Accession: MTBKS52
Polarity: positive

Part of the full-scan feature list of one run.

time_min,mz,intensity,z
4.08,1152.299,4.2e1,-
4.08,603.110,3.4e1,-
4.08,451.121,4.1e1,-
4.10,1294.199,6.0e1,-
4.10,436.019,5.9e1,-
4.10,925.209,5.1e1,-
4.10,728.048,2.0e1,-
4.10,549.144,1.7e1,-
4.11,361.055,6.7e1,-
4.11,339.512,5.7e1,-
4.12,293.067,6.1e1,-
4.12,304.167,4.6e1,-
4.12,479.020,2.7e1,-
4.12,439.002,2.7e1,-
4.14,447.084,4.3e1,-
4.15,151.040,6.3e1,-
4.15,939.283,1.8e1,-
4.16,957.136,3.6e1,-
4.16,903.127,2.1e1,-
4.16,589.607,1.7e1,-
4.17,956.136,3.2e1,-
4.17,653.193,2.9e1,-
4.17,141.056,2.1e1,-
4.18,592.111,7.0e1,2
4.18,591.608,4.4e1,-
4.18,603.111,3.8e1,-
4.18,310.035,2.8e1,-
4.18,1749.383,2.8e1,-
4.18,708.062,2.0e1,-
4.19,588.131,5.3e1,-
4.19,664.074,5.1e1,1
4.19,593.121,5.0e1,1
4.19,1715.436,2.4e1,-
4.19,581.151,2.9e1,-
4.19,659.100,2.2e1,-
4.19,584.117,2.1e1,-
4.19,900.146,1.9e1,-
4.20,563.208,6.8e1,-
4.20,409.194,2.1e1,-
4.22,199.061,3.3e1,-
4.22,337.059,2.7e1,-
4.24,634.221,5.0e1,-
4.24,141.963,3.2e1,-
4.24,186.958,2.6e1,-
4.24,717.352,1.7e1,-
4.24,655.178,2.9e1,-
4.25,610.271,4.5e1,-
4.25,141.959,3.0e1,-
4.26,610.260,5.2e1,-
4.26,128.955,3.7e1,-
4.30,449.109,5.2e1,-
4.30,261.062,1.8e1,-
4.30,595.745,6.8e1,-
4.30,1245.247,5.8e1,-
4.30,651.087,5.2e1,-
4.30,636.232,4.6e1,-
4.30,1190.329,3.9e1,-
4.30,1785.490,3.4e1,-
4.30,529.038,3.1e1,-
4.31,1837.400,5.4e1,-
4.31,633.123,5.4e1,-
4.31,533.167,2.5e1,-
4.32,435.222,3.5e1,-
4.32,694.084,2.0e1,-
4.32,537.239,1.9e1,-
4.32,1228.264,1.8e1,-
4.33,518.232,1.8e1,-
4.34,787.248,2.8e1,-
4.34,578.167,1.9e1,-
4.35,279.171,4.4e1,-
4.35,666.202,3.0e1,-
4.36,817.219,3.3e1,1
4.36,186.957,2.5e1,-
4.37,611.159,6.8e1,1
4.37,579.169,3.5e1,-
4.37,609.286,2.4e1,3
4.38,239.128,5.5e1,-
4.39,741.194,6.1e1,-
4.40,621.221,3.1e1,-
4.41,780.185,6.0e1,-
4.41,105.034,4.5e1,-
4.41,536.232,4.3e1,-
4.41,577.164,4.1e1,-
4.41,755.177,4.8e1,-
4.42,143.107,2.0e1,-
4.43,1574.417,4.9e1,-
4.43,840.129,4.0e1,-
4.43,1544.422,3.2e1,-
4.43,842.126,2.3e1,-
4.44,801.192,6.5e1,-
4.44,1464.290,6.3e1,-
4.44,623.127,5.7e1,-
4.44,663.140,4.3e1,-
4.44,802.186,2.7e1,-
4.44,803.196,2.5e1,-
4.44,768.080,2.3e1,-
4.44,821.216,2.2e1,-
4.44,1874.533,2.1e1,-
4.45,809.189,6.8e1,-
4.45,841.138,5.7e1,-
4.45,825.165,1.6e1,-
4.46,840.110,4.3e1,-
4.46,785.203,3.0e1,-
4.46,657.173,3.0e1,-
4.46,545.196,2.5e1,-
4.46,580.172,4.4e1,-
4.46,559.053,2.9e1,-
4.46,177.059,2.0e1,-
4.47,804.432,2.6e1,-
4.47,566.163,2.1e1,-
4.48,155.034,3.2e1,-
4.48,605.224,2.2e1,-
4.48,591.206,1.9e1,-
4.48,804.766,1.8e1,-
4.49,736.739,6.0e1,-
4.49,737.411,6.0e1,-
4.49,249.114,3.7e1,-
4.49,209.083,2.4e1,-
4.50,339.072,3.1e1,-
4.51,611.160,6.2e1,-
4.51,111.018,3.6e1,-
4.52,611.167,5.9e1,-
4.52,593.148,6.0e1,-
4.52,536.225,2.9e1,-
4.52,515.239,2.2e1,-
4.52,111.985,2.1e1,-
4.52,318.182,1.7e1,-
4.54,777.085,3.5e1,-
4.55,332.220,6.7e1,-
4.55,201.122,2.3e1,-
4.57,128.953,4.5e1,-
4.57,668.125,2.0e1,-
4.61,186.958,3.2e1,-
4.62,565.154,3.2e1,-
4.63,363.145,3.5e1,-
4.63,163.133,2.6e1,-
4.63,481.226,2.5e1,-
4.63,379.110,1.6e1,-
4.63,370.249,4.7e1,-
4.63,141.961,3.8e1,-
4.63,186.961,3.0e1,-
4.64,481.235,3.8e1,-
4.65,554.221,2.5e1,-
4.66,559.167,7.1e1,-
4.66,369.119,2.9e1,-
4.67,434.013,2.3e1,-
4.68,544.091,2.6e1,-
4.68,610.191,3.0e1,-
4.68,707.219,2.9e1,-
4.70,540.242,6.5e1,-
4.71,313.146,6.1e1,-
4.71,165.057,3.7e1,-
4.71,148.050,2.9e1,-
4.71,289.987,2.0e1,-
4.71,169.977,1.8e1,-
4.72,303.051,4.2e1,-
4.73,263.094,4.4e1,-
4.73,445.111,2.2e1,-
4.74,557.166,5.9e1,-
4.74,316.041,3.1e1,-
4.74,735.896,2.6e1,-
4.74,423.134,1.9e1,-
4.74,573.200,1.7e1,-
4.75,831.241,7.3e1,-
4.75,963.267,2.2e1,-
4.75,907.262,2.0e1,-
4.76,344.257,3.4e1,-
4.77,596.168,4.1e1,-
4.78,623.221,4.6e1,-
4.79,479.122,6.1e1,-
4.80,624.266,1.8e1,-
4.81,578.162,3.3e1,-
4.81,111.985,2.2e1,-
4.83,186.957,3.4e1,-
4.84,758.351,4.3e1,-
4.84,115.965,1.7e1,-
4.85,593.212,2.2e1,-
4.85,428.066,4.9e1,-
4.85,678.087,4.5e1,-
4.85,944.132,2.1e1,-
4.86,833.216,5.2e1,-
4.86,1654.358,4.1e1,1
4.86,839.174,3.5e1,-
4.86,417.169,2.3e1,-
4.87,147.046,6.3e1,-
4.87,1625.354,4.8e1,-
4.87,1573.437,4.1e1,-
4.87,1593.397,3.0e1,-
4.87,812.672,3.0e1,-
4.87,813.158,3.0e1,-
4.88,1263.353,7.4e1,-
4.89,1511.408,7.3e1,1
4.89,1595.362,7.1e1,-
4.89,1564.361,6.5e1,1
4.89,764.203,4.3e1,-
4.89,1535.369,2.6e1,-
4.89,782.657,2.4e1,-
4.89,799.687,2.2e1,-
4.89,1544.428,2.0e1,-
4.89,783.679,2.0e1,-
4.90,1596.340,5.2e1,1
4.90,648.074,5.2e1,1
4.90,798.168,4.1e1,-
4.90,1256.231,1.8e1,-
4.90,809.164,4.2e1,-
4.90,413.065,3.7e1,-
4.90,414.064,2.7e1,-
4.91,786.207,2.3e1,-
4.91,626.297,2.1e1,-
4.93,348.082,4.5e1,-
4.94,463.119,5.9e1,-
4.94,596.172,3.9e1,-
4.94,852.275,2.9e1,-
4.94,607.175,2.3e1,-
4.96,273.167,1.6e1,-
4.97,321.063,3.3e1,-
4.97,319.049,2.2e1,-
4.98,581.158,5.2e1,-
4.98,331.158,4.7e1,-
4.98,495.132,3.5e1,-
4.98,186.963,2.7e1,-
4.98,594.257,2.3e1,-
4.99,182.188,7.4e1,-
4.99,624.285,3.5e1,-
4.99,141.965,3.1e1,-
5.00,325.116,2.7e1,-
5.00,111.985,2.0e1,-
5.01,672.192,5.7e1,-
5.01,803.215,3.3e1,-
5.01,619.193,1.9e1,-
5.01,186.957,2.9e1,-
5.02,531.155,1.7e1,-
5.03,672.205,4.5e1,-
5.03,510.235,4.2e1,-
5.03,189.093,3.8e1,-
5.04,569.818,4.8e1,-
5.04,570.311,2.7e1,-
5.06,565.160,2.6e1,-
5.06,625.279,2.6e1,-
5.06,624.273,2.5e1,-
5.07,701.175,4.2e1,-
5.08,331.083,5.4e1,-
5.08,589.193,4.9e1,-
5.08,141.957,3.8e1,-
5.08,596.288,2.3e1,-
5.08,787.223,1.9e1,-
5.10,130.968,5.4e1,-
5.10,689.198,2.9e1,-
5.11,510.137,2.6e1,-
5.11,479.110,2.2e1,-
5.12,463.159,3.3e1,-
5.12,127.036,2.5e1,-
5.12,163.063,2.3e1,-
5.12,479.123,3.1e1,-
5.13,141.962,2.9e1,-
5.13,111.987,1.6e1,-
5.14,838.738,2.1e1,3
5.14,838.391,1.9e1,-
5.15,552.256,4.2e1,-
5.15,763.186,4.0e1,-
5.16,569.186,6.0e1,1
5.16,596.173,3.6e1,-
5.17,351.067,2.3e1,-
5.17,825.137,1.9e1,-
5.18,393.206,4.0e1,-
5.18,594.272,3.7e1,-
5.18,588.328,4.5e1,-
5.19,336.184,2.5e1,-
5.20,656.194,2.4e1,-
5.20,112.015,2.2e1,-
5.21,503.192,7.0e1,-
5.22,520.196,3.1e1,-
5.22,786.207,2.2e1,-
5.22,311.133,1.7e1,-
5.22,451.143,1.6e1,-
5.23,433.111,7.0e1,-
5.23,655.198,3.4e1,-
5.23,341.139,3.0e1,-
5.23,800.188,2.8e1,-
5.23,371.205,1.7e1,-
5.24,393.190,6.2e1,-
5.24,351.074,3.2e1,-
5.25,801.241,5.9e1,1
5.25,401.163,4.7e1,-
5.25,463.121,3.3e1,-
5.26,263.975,4.3e1,-
5.27,858.185,4.8e1,-
5.27,772.212,3.2e1,-
5.28,877.168,2.5e1,-
5.29,149.028,3.3e1,-
5.30,401.157,5.2e1,-
5.30,1352.335,3.7e1,-
5.30,1242.372,2.9e1,-
5.30,713.236,2.8e1,-
5.31,592.054,6.6e1,1
5.31,522.245,5.5e1,-
5.31,525.120,5.5e1,-
5.31,1477.396,3.7e1,-
5.31,1533.292,3.0e1,-
5.31,1321.316,2.2e1,-
5.32,1530.315,6.9e1,1
5.32,757.202,4.9e1,-
5.32,522.251,4.6e1,-
5.32,898.133,2.8e1,1
5.32,636.050,2.7e1,-
5.32,758.192,2.2e1,-
5.32,311.149,2.2e1,-
5.33,525.125,4.6e1,-
5.33,589.082,2.8e1,-
5.33,330.073,2.4e1,-
5.34,565.157,4.3e1,-
5.34,509.125,2.6e1,-
5.34,948.458,1.8e1,-
5.34,861.176,2.6e1,-
5.35,416.261,3.5e1,-
5.36,191.145,7.1e1,-
5.36,195.138,5.5e1,-
5.36,133.102,5.3e1,-
5.36,141.958,2.8e1,-
5.36,424.127,2.5e1,-
5.36,137.098,2.4e1,-
5.37,351.074,7.2e1,-
5.38,802.246,1.8e1,-
5.38,111.982,1.7e1,-
5.39,479.301,1.6e1,-
5.41,141.960,4.0e1,-
5.41,115.969,1.9e1,-
5.42,859.173,2.7e1,-
5.42,169.979,1.6e1,-
5.44,347.079,3.0e1,-
5.44,479.119,2.7e1,-
5.44,449.112,2.5e1,-
5.45,721.048,2.2e1,-
5.45,130.968,5.6e1,-
5.45,775.196,4.9e1,-
5.47,771.235,6.0e1,1
5.47,741.202,3.1e1,1
5.48,492.118,2.4e1,-
5.49,803.253,1.9e1,-
5.50,660.192,5.2e1,-
5.51,834.250,3.9e1,-
5.51,509.136,3.7e1,-
5.51,829.221,3.1e1,-
5.53,963.278,4.2e1,-
5.53,339.079,2.4e1,-
5.53,685.186,2.0e1,-
5.54,111.019,4.7e1,-
5.54,718.219,2.7e1,-
5.54,784.178,1.8e1,-
5.55,491.126,6.2e1,-
5.55,714.202,5.4e1,-
5.55,736.218,3.8e1,-
5.55,791.161,2.9e1,-
5.55,177.057,2.5e1,-
5.56,790.148,3.7e1,-
5.56,653.182,2.7e1,-
5.56,641.184,2.7e1,-
5.56,285.174,2.6e1,-
5.57,716.186,3.7e1,-
5.57,451.219,3.0e1,-
5.59,592.201,5.6e1,-
5.59,597.157,5.3e1,-
5.59,115.964,2.1e1,-
5.59,112.014,1.9e1,-
5.59,620.227,1.8e1,-
5.61,186.959,3.5e1,-
5.61,431.166,2.3e1,-
5.64,681.190,2.7e1,-
5.65,401.155,2.0e1,-
5.66,621.291,2.4e1,-
5.67,829.177,2.4e1,-
5.67,111.984,1.8e1,-
5.67,744.236,1.6e1,-
5.68,800.203,1.7e1,-
5.70,743.243,3.2e1,-
5.70,494.145,2.4e1,-
5.71,859.188,3.4e1,-
5.71,997.318,2.0e1,-
5.72,423.181,2.0e1,-
5.72,457.179,1.6e1,-
5.72,739.187,5.1e1,-
5.72,712.181,3.7e1,-
5.73,493.135,6.7e1,-
5.73,774.269,5.2e1,-
5.73,671.192,3.6e1,-
5.74,769.224,2.6e1,-
5.74,111.983,2.1e1,-
5.75,769.406,2.1e1,-
5.76,145.936,1.7e1,-
5.77,461.202,4.9e1,-
5.77,649.268,2.3e1,-
5.79,925.065,6.0e1,-
5.79,330.074,4.2e1,-
5.80,927.139,2.3e1,-
5.81,741.191,1.7e1,-
5.83,407.170,2.8e1,-
5.84,468.233,7.3e1,-
5.84,719.216,4.3e1,-
5.86,741.225,2.5e1,-
5.89,141.961,4.0e1,-
